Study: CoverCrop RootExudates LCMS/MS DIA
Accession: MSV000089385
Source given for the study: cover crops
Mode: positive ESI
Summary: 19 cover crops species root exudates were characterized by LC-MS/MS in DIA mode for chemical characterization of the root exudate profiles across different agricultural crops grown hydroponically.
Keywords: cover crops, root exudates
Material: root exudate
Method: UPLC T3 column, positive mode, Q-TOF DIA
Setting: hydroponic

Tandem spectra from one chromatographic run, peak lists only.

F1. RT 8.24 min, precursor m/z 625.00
91.0547=50
119.0862=16
149.0239=28
207.0656=44
212.2378=42
265.1075=31
302.2845=16
304.3001=77
305.3036=17
314.2847=30
328.2997=18
337.1049=35
339.1779=55
401.1725=46
411.1990=100
412.2028=22
413.1226=20
609.1594=36

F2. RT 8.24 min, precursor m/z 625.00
91.0546=49
105.0340=27
149.0238=31
207.0658=50
212.2379=40
265.1080=33
304.3002=80
314.2842=31
328.3001=19
337.1051=96
338.1088=18
339.1784=84
401.1725=47
411.1991=100
412.2026=21
413.1234=21
466.3426=21
609.1578=31

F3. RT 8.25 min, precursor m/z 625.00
77.0391=19
91.0546=21
105.0339=26
149.0235=18
207.0659=31
212.2371=16
265.1078=18
304.3001=31
314.2844=19
328.3004=11
337.1046=100
338.1084=19
339.1780=52
401.1721=21
411.1990=50
413.1227=13
466.3425=12
609.1580=15

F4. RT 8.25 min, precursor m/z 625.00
77.0389=20
91.0545=10
105.0339=29
149.0235=15
149.0600=9
207.0658=24
265.1077=14
302.2845=7
304.3007=12
314.2840=14
337.1052=100
338.1087=18
339.1784=30
401.1731=10
411.1995=31
413.1233=10
471.1673=7
609.1583=10

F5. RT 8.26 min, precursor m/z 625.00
77.0389=19
105.0337=27
149.0236=13
149.0599=10
207.0657=21
265.1072=12
290.2847=7
302.2841=6
314.2836=13
328.2999=6
337.1046=100
338.1080=20
339.1779=20
401.1724=7
411.1992=31
412.2023=6
413.1226=10
609.1575=8

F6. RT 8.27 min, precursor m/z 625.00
77.0390=18
105.0339=28
149.0239=14
149.0598=9
207.0657=24
265.1073=14
290.2842=13
314.2839=14
328.2995=7
337.1048=100
338.1080=19
339.1781=14
401.1728=12
411.1987=38
412.2030=8
413.1226=10
471.1670=7
609.1579=10

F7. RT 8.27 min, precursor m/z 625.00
77.0392=17
105.0340=24
149.0235=18
207.0657=29
265.1071=18
290.2845=21
302.2844=9
314.2848=18
328.3001=11
337.1052=100
338.1092=19
339.1787=18
401.1726=33
411.1996=54
412.2032=11
413.1233=14
471.1677=9
609.1572=12

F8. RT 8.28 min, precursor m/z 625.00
77.0388=19
105.0341=26
149.0233=32
207.0657=54
265.1073=33
290.2842=31
302.2841=16
314.2839=31
328.2997=20
337.1050=100
338.1090=19
339.1781=46
401.1721=89
402.1759=22
411.1988=80
412.2033=16
413.1237=24
609.1577=21

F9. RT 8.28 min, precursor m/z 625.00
149.0237=32
207.0660=55
259.1448=23
265.1073=32
290.2843=17
302.2845=14
314.2849=30
316.3007=15
328.2998=22
335.2193=16
337.1056=44
339.1782=64
401.1724=100
402.1760=25
411.1991=52
413.1234=23
471.1656=14
609.1595=16

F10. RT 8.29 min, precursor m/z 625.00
149.0234=38
201.0467=16
207.0653=64
259.1442=28
265.1075=39
314.2841=32
316.2995=17
328.3000=28
335.2185=20
337.1059=19
339.1785=91
340.1822=16
401.1724=100
402.1758=22
411.1990=39
413.1228=27
471.1664=17
609.1580=18

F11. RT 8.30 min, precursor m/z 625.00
91.0545=20
149.0244=36
207.0663=65
259.1443=26
265.1082=40
279.0936=16
302.2857=19
314.2849=34
316.3006=18
328.3006=32
335.2204=19
339.1788=100
340.1832=17
401.1732=67
402.1777=16
411.2006=35
413.1239=24
485.2529=15

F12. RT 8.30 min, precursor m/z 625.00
149.0238=54
201.0474=24
207.0657=89
256.2061=22
259.1441=23
265.1074=56
302.2849=23
314.2843=44
316.2994=24
326.2844=24
328.2997=45
339.1780=100
401.1729=46
411.1990=56
413.1230=37
485.2507=36
497.2369=25
559.2852=22

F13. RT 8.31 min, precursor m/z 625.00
133.0997=27
149.0240=64
201.0473=25
207.0660=100
256.2065=26
265.1079=75
279.0938=24
314.2843=42
317.1730=64
326.2841=39
328.3000=55
339.1780=56
411.1997=77
413.1236=42
471.1659=34
485.2510=41
497.2349=27
559.2864=43

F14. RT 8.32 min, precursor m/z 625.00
119.0858=24
133.0996=33
149.0238=61
201.0469=30
207.0655=100
256.2058=26
265.1076=78
279.0939=31
314.2848=41
317.1727=76
326.2849=49
328.3002=60
339.1782=30
411.1992=53
413.1236=47
471.1657=45
485.2504=25
559.2861=38

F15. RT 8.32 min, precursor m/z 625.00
91.0549=25
119.0857=27
133.1000=34
147.1168=24
149.0238=58
201.0466=45
207.0659=100
209.1183=27
265.1079=81
279.0943=44
311.1275=25
314.2845=38
317.1727=41
326.2849=58
328.3006=55
413.1236=48
471.1652=49
559.2886=26

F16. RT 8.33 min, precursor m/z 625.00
119.0856=21
133.1000=30
149.0239=59
201.0468=47
207.0656=100
215.0918=24
265.1071=81
279.0940=46
305.1099=29
311.1267=30
314.2843=39
316.2999=21
317.1726=22
326.2850=55
328.2999=52
331.2378=32
413.1235=49
471.1656=50

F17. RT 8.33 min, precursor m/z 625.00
149.0236=58
201.0471=44
207.0660=100
215.0914=28
265.1079=94
279.0941=41
305.1103=31
311.1274=32
314.2848=38
316.3003=22
326.2848=49
328.2996=44
331.2386=71
349.2496=39
355.0815=22
384.2540=23
413.1234=49
471.1660=52

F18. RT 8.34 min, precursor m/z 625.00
149.0240=52
201.0470=37
205.1342=24
207.0659=90
215.0917=30
265.1076=100
279.0939=35
305.1099=26
311.1270=25
314.2851=31
326.2846=37
328.3003=36
331.2386=88
349.2490=42
355.0812=20
413.1238=45
423.3629=23
471.1655=53

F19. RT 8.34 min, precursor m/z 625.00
149.0236=43
201.0467=29
205.1337=18
207.0656=74
215.0920=29
265.1077=100
279.0940=29
305.1097=19
311.1274=23
314.2849=26
326.2844=25
328.2997=28
331.2384=78
349.2491=38
355.0818=20
413.1233=37
423.3622=17
471.1651=50

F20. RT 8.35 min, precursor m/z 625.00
149.0239=41
157.0503=17
189.0563=15
201.0468=31
207.0656=69
215.0918=33
265.1077=100
279.0940=29
305.1103=18
311.1274=19
314.2845=21
326.2843=23
328.2999=23
331.2385=58
349.2493=29
355.0818=20
413.1232=36
471.1655=52

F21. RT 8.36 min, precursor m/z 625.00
149.0238=40
157.0502=17
201.0472=29
207.0657=71
215.0921=33
265.1077=100
279.0939=26
305.1099=18
311.1282=20
314.2849=21
326.2847=21
328.2999=26
331.2385=37
349.2489=19
355.0811=20
413.1233=36
471.1654=49
529.2776=17

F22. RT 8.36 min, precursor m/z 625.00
149.0239=42
157.0501=17
201.0470=29
207.0657=77
215.0920=34
265.1075=100
279.0934=25
290.2848=18
305.1093=19
311.1275=24
314.2847=22
326.2847=21
328.2996=30
331.2386=19
355.0815=20
413.1234=39
471.1650=50
529.2773=22

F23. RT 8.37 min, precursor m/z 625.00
149.0240=44
157.0504=17
201.0471=32
207.0661=76
215.0920=32
247.0975=15
265.1079=100
279.0945=30
300.2815=26
305.1101=20
311.1279=23
314.2848=22
326.2845=18
328.3004=36
355.0819=19
413.1237=42
471.1660=48
529.2784=19

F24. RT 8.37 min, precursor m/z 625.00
149.0239=42
157.0506=16
189.0555=14
201.0473=30
207.0658=74
215.0919=31
247.0977=15
265.1077=100
279.0942=28
300.2826=28
305.1104=19
311.1276=23
314.2849=20
326.2847=16
328.3006=37
355.0818=17
413.1235=40
471.1654=41

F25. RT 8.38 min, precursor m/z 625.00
149.0239=42
157.0500=16
201.0468=30
207.0657=73
215.0917=32
223.1082=14
265.1078=100
266.1113=14
279.0941=28
300.2856=18
305.1097=19
311.1277=23
314.2845=20
326.2843=14
328.3005=32
355.0819=19
413.1231=39
471.1656=43

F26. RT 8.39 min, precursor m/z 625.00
149.0238=42
157.0499=15
189.0564=16
201.0471=29
207.0660=75
215.0922=32
247.0976=16
265.1078=100
266.1108=15
279.0946=28
300.2793=19
305.1100=19
311.1276=21
314.2843=18
328.3003=26
355.0814=19
413.1235=41
471.1655=41

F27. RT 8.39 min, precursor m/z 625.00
149.0240=53
157.0505=16
189.0561=17
201.0471=30
207.0660=84
215.0917=32
265.1080=100
266.1115=15
279.0942=28
305.1105=20
311.1277=20
314.2848=18
328.3005=23
355.0821=22
412.3227=19
413.1240=47
471.1657=42
619.1815=25

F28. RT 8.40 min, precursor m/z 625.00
149.0236=63
189.0555=17
201.0470=27
207.0658=100
215.0919=29
247.0977=17
265.1075=98
279.0941=25
305.1100=19
311.1271=20
314.2847=17
328.3003=23
355.0814=24
412.3221=32
413.1234=50
471.1658=43
619.1816=45
620.1859=16

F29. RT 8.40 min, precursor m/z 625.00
149.0238=65
189.0554=18
201.0471=24
207.0657=100
215.0918=19
229.0478=15
265.1078=82
279.0936=22
311.1269=17
314.2846=15
328.3007=21
355.0819=25
412.3214=29
413.1234=49
471.1654=38
573.3039=17
619.1815=57
620.1849=20

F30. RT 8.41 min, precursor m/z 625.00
149.0237=64
189.0554=16
201.0469=20
207.0657=100
215.0921=12
229.0478=16
247.0974=12
265.1079=72
279.0938=19
311.1272=12
328.3008=17
355.0815=24
412.3217=18
413.1237=47
471.1656=32
573.3043=21
619.1815=67
620.1847=22

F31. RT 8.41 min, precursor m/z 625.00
149.0237=65
189.0557=17
201.0471=16
207.0658=100
208.0691=13
229.0480=17
247.0976=12
265.1078=65
279.0939=15
297.0405=11
328.3001=16
355.0817=23
413.1235=44
471.1658=28
561.1401=13
573.3043=19
619.1820=73
620.1851=24

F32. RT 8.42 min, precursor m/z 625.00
149.0237=64
189.0555=15
201.0474=16
207.0658=100
208.0690=11
229.0479=17
247.0981=13
265.1079=62
279.0940=15
297.0401=10
328.3003=16
355.0818=22
413.1236=43
471.1658=25
561.1397=12
573.3040=14
619.1815=71
620.1852=25

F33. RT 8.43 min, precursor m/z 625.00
149.0238=64
189.0555=15
201.0473=17
207.0661=100
208.0694=12
229.0484=16
247.0993=13
265.1079=59
279.0939=16
305.1106=11
328.3001=17
355.0818=21
413.1237=44
414.1277=10
471.1663=24
561.1406=12
619.1819=71
620.1851=25

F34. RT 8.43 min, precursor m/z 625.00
149.0240=63
189.0559=13
201.0470=20
207.0661=100
208.0694=11
229.0478=15
247.1005=15
265.1081=58
279.0941=18
305.1098=12
311.1278=11
328.3004=18
355.0821=21
413.1239=45
471.1661=22
561.1409=11
619.1816=68
620.1852=23

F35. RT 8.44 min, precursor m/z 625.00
149.0238=67
189.0556=14
201.0473=21
207.0658=100
229.0478=15
247.1004=16
265.1080=57
279.0937=20
305.1091=13
311.1281=14
328.2998=21
355.0818=21
413.1235=46
471.1657=21
497.2357=12
619.1813=69
620.1848=23
621.4191=16

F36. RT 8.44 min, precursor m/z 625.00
149.0237=65
189.0555=14
201.0470=21
207.0660=100
229.0477=15
265.1078=52
279.0943=20
305.1107=14
311.1281=14
328.3001=20
355.0815=20
413.1234=45
471.1660=18
497.2361=13
617.3310=23
619.1816=67
620.1854=24
621.4185=22

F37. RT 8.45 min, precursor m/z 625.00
149.0236=64
189.0555=13
201.0471=25
207.0657=100
229.0474=15
265.1080=52
279.0939=24
305.1099=14
311.1284=15
328.3004=18
355.0819=20
413.1234=46
471.1654=17
561.1393=15
617.3304=35
619.1814=67
620.1849=23
621.4185=28

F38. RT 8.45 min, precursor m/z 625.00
149.0238=64
189.0558=14
201.0475=22
207.0657=100
229.0475=16
265.1079=49
276.1031=18
279.0944=22
290.2848=17
311.1280=15
328.3001=17
355.0816=20
413.1234=46
617.3300=45
618.3336=16
619.1819=67
620.1857=23
621.4182=35

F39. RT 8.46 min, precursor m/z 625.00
149.0238=65
201.0470=25
207.0659=100
265.1078=48
276.1026=82
277.1068=16
279.0940=23
290.2849=17
311.1276=16
328.3002=17
355.0816=17
413.1236=46
423.1996=23
617.3302=47
619.1816=65
620.1852=23
621.4186=49
622.4217=16

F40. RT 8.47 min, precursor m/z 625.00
149.0240=21
201.0468=8
203.1075=6
207.0658=33
265.1081=17
276.1027=100
277.1061=21
279.0946=9
311.1275=6
328.3001=6
355.0820=6
413.1235=15
423.1997=20
617.3301=14
619.1815=19
620.1853=6
621.4190=24
622.4230=7

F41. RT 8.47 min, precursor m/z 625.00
115.0547=7
149.0237=12
170.0605=8
201.0477=7
203.1069=9
207.0659=20
232.1125=7
265.1079=10
276.1030=100
277.1053=18
279.0946=6
340.3006=6
413.1236=10
423.1993=29
617.3303=7
619.1815=10
621.4189=23
622.4224=7

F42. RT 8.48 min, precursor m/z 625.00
115.0545=5
149.0237=4
170.0605=6
175.1135=3
203.1067=4
207.0659=6
232.1125=6
248.1075=4
265.1073=3
276.1026=100
277.1054=17
278.1085=3
340.3002=3
413.1231=3
423.1994=16
424.2026=3
621.4185=11
622.4219=4

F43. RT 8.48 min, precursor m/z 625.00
115.0549=4
170.0606=5
203.1066=2
207.0659=3
232.1127=4
248.1078=3
276.1027=100
277.1059=20
278.1113=3
423.1997=11
424.2030=2
621.4193=8
622.4227=2

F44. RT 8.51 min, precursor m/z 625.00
115.0549=2
170.0608=2
203.1069=2
207.0659=3
276.1029=100
277.1066=19
423.1998=10
424.2036=2
621.4189=16
622.4227=5

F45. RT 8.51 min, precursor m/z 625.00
115.0546=5
149.0239=6
175.1124=6
201.0474=5
203.1074=13
207.0660=11
265.1081=8
276.1029=100
277.1066=20
279.0949=5
328.3002=6
413.1242=5
423.1998=70
424.2033=15
547.3462=6
621.4193=69
622.4230=22
623.4246=5

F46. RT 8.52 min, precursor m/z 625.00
147.1174=5
149.0241=6
175.1144=11
201.0471=5
203.1075=18
207.0659=10
265.1078=7
276.1028=36
277.1056=6
279.0944=5
328.3005=5
423.1996=100
424.2028=22
425.2098=6
547.3453=8
621.4193=69
622.4232=22
623.4254=5

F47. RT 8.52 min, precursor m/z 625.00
119.0860=4
147.1169=4
149.0238=5
175.1145=11
203.1072=17
207.0660=8
210.0866=4
263.1290=5
265.1083=5
276.1026=10
328.3000=4
423.1996=100
424.2030=22
425.2096=6
547.3459=9
621.4190=62
622.4227=20
623.4241=4

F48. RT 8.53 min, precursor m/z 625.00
147.1164=4
149.0239=4
175.1138=10
201.0472=4
203.1073=16
207.0660=8
210.0870=4
263.1286=4
265.1084=6
276.1028=4
328.2997=4
423.1997=100
424.2030=22
425.2102=7
547.3461=11
621.4191=62
622.4235=19
623.4246=4

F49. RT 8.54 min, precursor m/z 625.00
149.0239=5
175.1142=9
201.0472=5
203.1075=14
207.0658=10
210.0872=4
265.1077=6
268.2063=5
279.0944=4
328.3004=5
423.2000=100
424.2032=21
425.2116=8
547.3457=17
548.3500=4
621.4191=74
622.4231=23
623.4240=5

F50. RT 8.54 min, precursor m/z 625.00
149.0240=7
175.1126=6
201.0476=7
203.1071=11
207.0657=14
265.1080=10
268.2066=7
279.0947=6
316.3008=6
328.3008=8
423.1996=82
424.2032=17
425.2121=9
547.3464=27
548.3488=8
621.4191=100
622.4227=31
623.4236=7

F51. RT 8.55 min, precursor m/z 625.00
149.0237=9
200.2017=12
201.0469=7
207.0660=15
265.1077=11
268.2068=8
279.0948=8
300.2695=6
316.3005=7
328.3007=8
423.2000=45
424.2041=9
425.2146=8
547.3467=35
548.3494=10
621.4192=100
622.4235=31
623.4242=7

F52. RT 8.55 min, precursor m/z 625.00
149.0243=9
200.2017=43
201.0472=7
207.0661=16
265.1084=11
268.2073=9
279.0939=7
314.2850=8
316.3010=7
328.3008=10
423.1995=24
425.2151=8
429.1890=6
547.3469=46
548.3494=11
621.4193=100
622.4233=31
623.4238=7

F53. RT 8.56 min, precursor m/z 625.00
88.0759=14
102.0919=12
149.0238=10
200.2013=98
201.0476=8
201.2049=14
207.0659=17
265.1084=12
268.2059=10
314.2843=9
328.3001=10
423.1997=19
425.2148=9
429.1893=13
547.3461=55
548.3492=15
621.4189=100
622.4229=30

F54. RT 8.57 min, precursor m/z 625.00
88.0762=15
102.0920=12
149.0237=6
200.2017=100
201.2048=14
207.0661=11
265.1078=8
268.2069=7
314.2848=7
328.3003=7
423.1998=26
424.2039=6
425.2144=7
429.1890=13
547.3459=40
548.3485=11
621.4193=59
622.4228=18

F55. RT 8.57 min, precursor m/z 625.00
88.0762=14
102.0921=13
149.0234=6
200.2016=100
201.2050=14
207.0657=10
265.1079=7
268.2067=7
328.3008=6
343.2242=7
423.1996=46
424.2037=10
425.2130=7
429.1892=13
547.3460=38
548.3487=10
621.4190=45
622.4224=14

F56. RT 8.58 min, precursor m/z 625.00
88.0762=15
102.0919=13
200.2016=100
201.2050=14
203.1074=8
207.0661=11
265.1082=8
268.2066=7
343.2251=15
423.1995=85
424.2030=17
425.2122=10
429.1896=13
509.2355=9
547.3459=41
548.3491=11
621.4188=42
622.4221=13

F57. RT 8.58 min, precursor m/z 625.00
88.0764=10
102.0917=8
200.2016=68
201.2049=9
203.1068=10
207.0658=10
265.1079=7
330.3356=11
343.2248=22
423.1996=100
424.2030=21
425.2123=11
429.1900=10
509.2369=11
547.3462=34
548.3489=9
621.4189=32
622.4227=10

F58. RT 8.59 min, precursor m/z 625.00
149.0235=7
175.1125=7
200.2018=42
203.1073=12
207.0658=11
268.2063=7
328.3010=7
330.3360=16
343.2252=27
423.1998=100
424.2033=20
425.2126=10
429.1889=7
509.2374=13
547.3460=34
548.3498=10
621.4191=28
622.4232=9

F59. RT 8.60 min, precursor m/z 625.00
149.0237=9
175.1128=9
200.2019=26
203.1075=13
207.0663=15
265.1077=10
268.2070=11
328.3004=10
330.3363=21
343.2253=33
423.1996=100
424.2032=20
425.2131=14
509.2374=17
547.3459=39
548.3485=11
621.4193=30
622.4225=10

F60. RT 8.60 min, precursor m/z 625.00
105.0705=17
149.0240=16
200.2015=15
201.0470=15
207.0662=28
265.1078=18
268.2065=19
330.3346=25
343.1330=15
343.2252=45
423.1999=100
424.2036=20
425.2147=23
496.2639=21
509.2370=34
547.3467=53
548.3500=14
621.4187=40

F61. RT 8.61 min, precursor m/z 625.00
105.0706=31
149.0239=34
201.0473=35
207.0660=56
265.1082=31
268.2071=38
279.0940=31
328.3004=28
337.1157=32
343.1313=35
343.2249=70
423.1995=100
425.2142=42
429.1895=29
496.2646=45
509.2364=71
547.3462=91
621.4183=72

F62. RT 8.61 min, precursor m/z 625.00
105.0704=39
149.0238=48
201.0473=44
207.0657=78
265.1083=48
268.2062=42
279.0940=40
328.3006=39
337.1151=45
343.1324=51
343.2246=62
423.2002=69
425.2153=60
429.1891=58
496.2646=46
509.2358=89
547.3458=100
621.4186=85

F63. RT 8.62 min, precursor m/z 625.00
105.0702=50
149.0243=63
201.0475=52
207.0660=100
265.1075=58
268.2061=48
279.0944=51
328.3010=55
337.1148=57
343.1318=68
343.2251=46
423.1995=48
425.2148=61
429.1898=86
509.2370=90
518.2783=66
547.3454=96
621.4179=95

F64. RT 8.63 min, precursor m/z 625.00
105.0705=63
133.0883=52
149.0235=60
201.0476=58
207.0660=99
256.2064=47
265.1082=60
279.0944=52
328.3004=54
337.1145=59
343.1318=81
425.2158=70
429.1895=81
509.2365=69
518.2782=100
518.7795=60
547.3459=75
621.4182=81

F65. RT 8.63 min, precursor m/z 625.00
105.0709=66
133.0878=49
149.0239=62
201.0469=58
207.0659=97
265.1088=65
279.0945=56
328.3006=53
337.1154=51
343.1326=92
423.1996=63
425.2152=85
429.1895=58
509.2372=57
518.2779=100
518.7790=55
547.3466=50
621.4196=75

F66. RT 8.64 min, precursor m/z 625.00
105.0703=44
135.0806=33
149.0239=46
201.0469=43
207.0658=77
242.2850=100
265.1074=47
279.0945=41
296.2954=48
328.3002=39
339.2492=64
343.1319=83
355.2164=49
423.1996=88
425.2148=79
509.2365=46
518.2767=53
621.4175=48

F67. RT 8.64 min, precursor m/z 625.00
105.0703=32
149.0239=30
201.0473=29
207.0662=53
242.2849=98
265.1084=29
279.0944=27
296.2959=35
328.3005=23
339.2502=71
343.1319=65
355.2158=48
413.1241=21
423.1997=100
425.2151=54
509.2364=40
540.2914=36
621.4177=24

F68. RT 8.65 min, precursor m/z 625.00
105.0701=25
149.0241=26
201.0465=20
207.0656=42
242.2848=73
265.1082=22
279.0937=20
296.2952=21
339.2498=68
343.1322=53
355.2162=43
423.1992=100
424.2027=21
425.2146=39
509.2358=31
511.2509=20
540.2902=32
540.7914=17

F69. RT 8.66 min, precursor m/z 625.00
105.0704=23
149.0242=23
201.0476=17
207.0659=37
242.2852=49
265.1084=19
279.0947=16
339.2498=48
343.1321=40
355.2160=36
357.1680=16
423.1995=100
424.2034=22
425.2148=31
509.2372=25
511.2519=38
540.2911=28
540.7935=15

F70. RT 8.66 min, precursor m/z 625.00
105.0702=20
149.0239=22
207.0663=37
242.2846=24
265.1078=17
279.0949=15
339.2502=36
343.1325=38
355.2161=24
357.1685=18
363.1089=15
423.1998=100
424.2044=22
425.2145=26
509.2367=18
511.2520=69
512.2552=17
540.2907=20

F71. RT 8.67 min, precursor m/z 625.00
105.0701=18
144.1391=19
149.0240=19
207.0661=31
265.1078=16
328.3002=13
339.2497=19
343.1323=30
355.2169=13
357.1680=15
413.1242=13
423.1997=95
424.2036=20
425.2144=21
429.1896=14
511.2524=100
512.2557=24
562.3044=22

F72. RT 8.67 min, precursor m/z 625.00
105.0703=15
144.1387=17
149.0238=16
201.0477=12
207.0658=26
265.1072=12
328.3010=12
343.1321=20
423.1995=79
424.2037=17
425.2131=15
429.1902=10
474.2528=11
511.2523=100
512.2562=25
562.3036=24
562.8055=14
619.4025=11

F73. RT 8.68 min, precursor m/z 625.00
105.0702=15
144.1386=14
149.0237=14
207.0658=23
265.1073=10
268.2062=9
328.3011=10
343.1320=15
423.1995=77
424.2025=15
425.2128=13
474.2502=16
474.7527=9
511.2519=100
512.2548=24
562.3041=20
562.8055=11
619.4022=11

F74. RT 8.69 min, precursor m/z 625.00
105.0705=14
144.1389=9
149.0240=12
201.0475=9
207.0661=21
265.1084=11
279.0941=9
343.1330=11
423.1993=69
424.2026=15
425.2141=13
474.2509=18
474.7534=9
511.2518=100
512.2559=25
562.3040=14
584.3167=13
619.4030=10
